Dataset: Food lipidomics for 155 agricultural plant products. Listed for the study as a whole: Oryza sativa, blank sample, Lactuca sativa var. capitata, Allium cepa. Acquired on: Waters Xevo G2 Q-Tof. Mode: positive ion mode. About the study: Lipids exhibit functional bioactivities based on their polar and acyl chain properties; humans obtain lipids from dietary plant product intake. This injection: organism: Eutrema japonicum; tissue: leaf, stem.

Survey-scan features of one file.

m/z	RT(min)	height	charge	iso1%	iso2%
808.723	8.11	9.7e2	-	-	-
965.848	8.11	8.1e2	-	-	-
950.826	8.11	7.4e2	-	-	-
727.676	8.11	7.2e2	-	-	-
147.934	8.11	7.0e2	-	-	-
778.534	8.11	5.9e2	-	-	-
927.723	8.11	5.4e2	-	-	-
392.287	8.11	5.2e2	-	-	-
936.790	8.11	4.4e2	-	-	-
714.660	8.11	3.8e2	-	-	-
886.762	8.11	3.2e2	-	-	-
950.805	8.12	8.8e2	-	-	-
725.635	8.12	7.2e2	-	-	-
992.818	8.12	5.3e2	-	-	-
794.711	8.12	3.8e2	-	-	-
169.126	8.12	2.9e2	-	-	-
604.589	8.12	2.8e2	-	-	-
725.662	8.14	1.1e3	-	-	-
782.713	8.14	7.3e2	-	-	-
712.661	8.14	6.9e2	-	-	-
885.800	8.14	4.6e2	1	73	-
167.034	8.14	4.6e2	-	-	-
726.678	8.15	8.2e2	-	-	-
951.822	8.15	7.2e2	-	-	-
1070.346	8.15	5.8e2	1	67	-
809.733	8.15	5.1e2	-	-	-
715.515	8.15	4.2e2	-	-	-
1039.875	8.15	3.9e2	-	-	-
689.487	8.15	3.4e2	-	-	-
170.130	8.15	1.1e3	1	17	-
952.830	8.15	9.8e2	-	-	-
888.785	8.15	8.9e2	-	-	-
874.791	8.15	8.4e2	-	-	-
754.675	8.15	5.4e2	-	-	-
1068.354	8.15	5.1e2	-	-	-
1038.856	8.15	4.9e2	-	-	-
690.498	8.15	4.7e2	-	-	-
1069.344	8.16	4.1e2	-	-	-
758.561	8.16	3.9e2	-	-	-
715.494	8.16	3.3e2	-	-	-
809.742	8.16	9.9e2	-	-	-
682.649	8.16	8.4e2	-	-	-
149.025	8.16	6.3e2	-	-	-
694.444	8.16	4.8e2	-	-	-
716.513	8.16	4.5e2	-	-	-
808.735	8.17	9.3e2	-	-	-
871.570	8.17	6.1e2	-	-	-
993.841	8.17	3.2e2	-	-	-
392.284	8.17	2.9e2	-	-	-
884.762	8.17	1.2e3	-	-	-
851.710	8.17	6.9e2	-	-	-
875.795	8.17	6.4e2	-	-	-
756.550	8.17	6.2e2	-	-	-
573.490	8.17	5.0e2	-	-	-
849.745	8.17	4.8e2	-	-	-
850.777	8.17	3.8e2	-	-	-
820.727	8.17	3.7e2	-	-	-
713.496	8.17	3.0e2	-	-	-
427.378	8.18	6.7e2	-	-	-
711.466	8.18	4.5e2	-	-	-
927.752	8.18	4.2e2	-	-	-
142.123	8.18	3.7e2	-	-	-
976.841	8.18	3.4e2	-	-	-
860.764	8.19	6.6e2	-	-	-
962.841	8.19	5.5e2	-	-	-
708.671	8.19	5.5e2	-	-	-
925.825	8.20	4.9e2	-	-	-
836.758	8.20	4.6e2	-	-	-
1070.368	8.20	2.9e2	-	-	-
910.777	8.21	1.2e3	-	-	-
671.466	8.21	4.0e2	-	-	-
960.824	8.21	3.7e2	-	-	-
887.794	8.22	1.2e3	-	-	-
928.818	8.22	1.0e3	-	-	-
796.754	8.22	8.2e2	-	-	-
876.795	8.22	6.1e2	-	-	-
782.561	8.22	4.5e2	-	-	-
838.778	8.22	4.5e2	-	-	-
716.520	8.22	4.3e2	-	-	-
886.781	8.24	1.2e3	-	-	-
710.641	8.24	1.1e3	1	62	-
893.698	8.24	7.5e2	-	-	-
711.485	8.24	5.6e2	-	-	-
878.707	8.24	4.8e2	-	-	-
986.846	8.24	4.3e2	-	-	-
599.496	8.24	3.6e2	-	-	-
916.746	8.24	3.1e2	-	-	-
931.809	8.24	2.8e2	-	-	-
954.820	8.25	5.8e2	-	-	-
946.805	8.25	5.5e2	1	53	-
886.804	8.25	5.3e2	-	-	-
895.712	8.25	3.9e2	-	-	-
974.849	8.25	2.8e2	-	-	-
943.810	8.26	8.4e2	-	-	-
834.748	8.26	5.8e2	1	55	-
1002.877	8.26	5.4e2	-	-	-
149.028	8.26	3.5e2	-	-	-
128.105	8.26	2.8e2	-	-	-
1014.866	8.28	1.0e3	1	72	58
710.462	8.28	6.9e2	-	-	-
955.835	8.28	4.4e2	-	-	-
719.458	8.28	4.2e2	-	-	-
974.802	8.28	3.1e2	-	-	-
595.468	8.28	3.0e2	-	-	-
912.798	8.29	1.2e3	-	-	-
812.726	8.29	9.5e2	-	-	-
968.824	8.29	9.3e2	-	-	-
780.559	8.29	3.4e2	-	-	-
969.825	8.31	9.8e2	-	-	-
1028.867	8.31	7.6e2	1	53	-
919.731	8.31	5.8e2	-	-	-
956.857	8.31	3.6e2	-	-	-
972.834	8.31	3.2e2	-	-	-
155.120	8.31	2.8e2	-	-	-
279.161	8.32	5.5e2	-	-	-
954.834	8.32	5.2e2	-	-	-
114.090	8.32	4.4e2	-	-	-
536.437	8.33	1.3e3	-	-	-
711.472	8.33	8.1e2	-	-	-
693.451	8.33	5.6e2	-	-	-
835.760	8.33	5.0e2	-	-	-
810.736	8.33	4.2e2	-	-	-
713.658	8.33	3.8e2	-	-	-
839.781	8.33	3.4e2	-	-	-
837.770	8.33	3.1e2	-	-	-
149.023	8.34	6.8e2	-	-	-
978.820	8.34	4.2e2	-	-	-
655.581	8.34	3.0e2	-	-	-
964.838	8.34	2.8e2	-	-	-
169.135	8.35	1.1e3	-	-	-
778.527	8.35	8.1e2	-	-	-
978.863	8.35	5.8e2	-	-	-
689.486	8.35	3.6e2	-	-	-
714.664	8.36	7.3e2	-	-	-
892.526	8.36	3.1e2	-	-	-
712.489	8.37	4.4e2	-	-	-
811.744	8.37	4.3e2	-	-	-
689.473	8.37	3.2e2	-	-	-
690.519	8.37	2.9e2	-	-	-
689.496	8.37	6.5e2	-	-	-
980.796	8.37	3.9e2	-	-	-
824.743	8.37	3.7e2	-	-	-
149.018	8.37	3.3e2	-	-	-
167.028	8.37	3.1e2	-	-	-
170.133	8.38	9.6e2	-	-	-
698.641	8.38	5.4e2	-	-	-
938.830	8.38	4.1e2	-	-	-
392.287	8.38	4.0e2	-	-	-
338.342	8.38	3.0e2	-	-	-
157.133	8.38	2.8e2	-	-	-
139.119	8.38	4.6e2	-	-	-
779.537	8.38	4.2e2	-	-	-
595.469	8.38	3.4e2	-	-	-
866.800	8.38	2.8e2	-	-	-
128.109	8.39	6.3e2	-	-	-
914.819	8.39	4.2e2	-	-	-
864.778	8.39	4.9e2	-	-	-
887.787	8.39	4.6e2	-	-	-
699.641	8.39	4.2e2	-	-	-
167.032	8.39	3.9e2	-	-	-
862.779	8.39	3.2e2	-	-	-
128.106	8.39	5.8e2	-	-	-
711.462	8.39	4.6e2	-	-	-
573.485	8.39	4.1e2	-	-	-
671.448	8.39	3.9e2	-	-	-
972.823	8.39	3.2e2	-	-	-
391.284	8.40	1.2e3	-	-	-
693.441	8.40	8.9e2	-	-	-
810.761	8.40	8.2e2	-	-	-
967.849	8.40	7.5e2	-	-	-
712.480	8.40	5.5e2	1	52	-
183.150	8.40	5.1e2	-	-	-
782.571	8.40	4.0e2	-	-	-
1041.889	8.40	3.3e2	-	-	-
149.931	8.40	1.2e3	-	-	-
965.830	8.40	8.8e2	-	-	-
188.959	8.40	7.8e2	-	-	-
676.622	8.40	4.3e2	-	-	-
301.211	8.40	2.8e2	-	-	-
968.847	8.41	8.1e2	-	-	-
190.957	8.41	7.3e2	-	-	-
167.037	8.41	5.0e2	-	-	-
872.563	8.41	3.3e2	-	-	-
850.764	8.41	7.1e2	-	-	-
952.833	8.41	6.7e2	-	-	-
714.489	8.41	5.3e2	-	-	-
139.124	8.41	3.9e2	-	-	-
808.714	8.41	3.4e2	-	-	-
1204.382	8.41	2.9e2	-	-	-
1203.351	8.42	9.0e2	-	-	-
860.772	8.42	6.1e2	-	-	-
677.604	8.42	6.0e2	-	-	-
129.105	8.42	3.7e2	-	-	-
170.124	8.42	5.2e2	-	-	-
690.498	8.42	5.0e2	-	-	-
853.754	8.42	3.7e2	-	-	-
865.796	8.42	3.2e2	-	-	-
712.465	8.42	3.1e2	-	-	-
1202.364	8.43	7.9e2	-	-	-
860.753	8.43	5.6e2	-	-	-
